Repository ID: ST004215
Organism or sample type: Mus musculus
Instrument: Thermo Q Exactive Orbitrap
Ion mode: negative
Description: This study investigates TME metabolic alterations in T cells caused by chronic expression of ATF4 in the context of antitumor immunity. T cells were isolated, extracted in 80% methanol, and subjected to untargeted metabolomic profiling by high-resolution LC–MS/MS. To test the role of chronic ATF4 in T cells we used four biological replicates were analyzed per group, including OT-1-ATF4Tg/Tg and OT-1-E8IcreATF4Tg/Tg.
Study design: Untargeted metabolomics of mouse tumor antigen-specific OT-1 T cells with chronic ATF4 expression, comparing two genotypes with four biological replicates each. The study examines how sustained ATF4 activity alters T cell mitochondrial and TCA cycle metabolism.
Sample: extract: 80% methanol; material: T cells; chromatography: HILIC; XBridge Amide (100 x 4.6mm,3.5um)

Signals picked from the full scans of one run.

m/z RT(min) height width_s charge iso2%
156.991 10.90 3.7e6 77 - -
606.075 10.90 2.3e6 14 1 4
214.049 10.90 1.4e6 17 1 -
302.533 10.90 7.3e5 14 2 -
87.009 10.99 1.1e6 10 - -
61.018 10.99 9.3e5 59 - -
102.020 10.99 7.6e5 84 - -
89.025 11.02 5.0e7 17 1 -
130.087 11.02 3.4e7 15 1 -
129.056 11.02 5.4e6 15 - -
131.071 11.02 4.0e6 73 - -
117.075 11.07 5.4e5 293 - -
121.029 11.10 1.9e6 12 - -
122.025 11.10 1.6e6 35 - -
90.028 11.13 1.7e6 9 - -
115.040 11.13 5.6e5 145 - -
96.960 11.13 5.1e5 5 - -
158.989 11.19 2.8e6 7 - -
87.009 11.19 9.6e5 40 - -
96.960 11.21 1.7e6 7 - -
239.077 11.24 1.8e6 19 1 3
90.028 11.24 1.6e6 10 - -
179.056 11.27 7.6e5 20 - -
121.029 11.33 1.9e6 12 - -
90.028 11.36 1.5e6 12 1 -
156.984 11.36 5.8e5 15 - -
662.104 11.36 5.5e5 17 1 -
130.087 11.38 3.3e7 13 - -
132.946 11.38 1.7e6 23 1 35
142.975 11.38 9.1e5 22 - -
156.998 11.38 6.5e5 23 - -
156.991 11.41 9.6e7 15 1 7
254.968 11.41 4.8e6 18 1 13
352.945 11.41 3.2e6 17 1 19
187.001 11.41 2.1e6 22 1 7
450.922 11.41 8.8e5 15 1 24
310.934 11.41 6.0e5 18 1 23
60.017 11.44 2.1e6 7 - -
90.028 11.47 1.2e6 8 - -
565.049 11.47 8.6e5 17 1 6
156.991 11.49 9.0e7 8 - -
114.056 11.49 1.3e6 48 - -
89.025 11.55 4.2e7 28 - -
130.087 11.55 3.3e7 114 1 -
131.071 11.55 3.6e6 10 - -
121.029 11.55 1.9e6 63 - -
434.948 11.55 5.3e5 10 1 21
336.971 11.58 2.2e6 10 1 15
418.974 11.58 1.4e6 12 1 14
238.994 11.61 5.5e6 15 1 7
500.977 11.63 6.9e5 12 1 17
278.986 11.63 6.6e5 12 - -
141.061 11.63 5.6e5 8 - -
360.990 11.63 5.5e5 23 - -
320.997 11.66 6.9e6 23 1 6
403.000 11.66 4.7e6 30 1 6
127.001 11.66 3.1e6 10 - -
485.003 11.66 2.3e6 44 1 9
141.011 11.69 1.9e6 15 - -
141.009 11.69 8.0e5 13 - -
60.017 11.71 1.9e6 8 - -
141.062 11.71 8.7e5 16 - -
118.969 11.77 9.4e5 72 - -
141.035 11.77 7.0e5 10 - -
116.972 11.80 2.9e6 21 - -
140.971 11.80 6.3e5 21 - -
141.193 11.82 1.8e6 7 1 -
140.843 11.82 9.4e5 8 - -
171.028 11.85 6.0e6 74 - -
140.997 11.88 5.3e5 11 - -
567.007 11.91 1.4e6 49 - -
649.011 11.91 9.3e5 67 - -
141.036 11.91 6.6e5 26 - -
731.015 11.91 5.9e5 67 1 10
60.017 11.99 2.2e6 25 - -
127.001 12.02 3.8e6 21 1 -
116.972 12.02 2.5e6 11 - -
212.090 12.02 1.4e6 72 - -
140.840 12.02 1.4e6 11 - -
280.978 12.02 7.0e5 69 - -
198.976 12.04 5.7e5 71 - -
128.036 12.07 4.1e6 11 - -
140.841 12.12 1.3e6 16 - -
127.001 12.18 3.8e6 43 - -
142.020 12.21 1.6e7 46 1 -
143.021 12.21 2.6e6 74 - -
141.061 12.21 1.1e6 21 - -
291.007 12.21 9.0e5 62 - -
60.017 12.23 1.9e6 10 - -
335.034 12.23 7.3e5 67 - -
140.974 12.29 5.7e5 7 - -
141.011 12.32 2.6e6 48 - -
141.029 12.32 5.2e5 16 - -
263.012 12.34 3.0e6 64 1 -
345.016 12.34 2.7e6 61 1 -
116.972 12.34 2.3e6 10 1 -
427.019 12.34 1.7e6 56 - -
124.002 12.34 1.1e6 74 - -
198.075 12.34 7.7e5 74 - -
615.998 12.34 6.5e5 41 - -
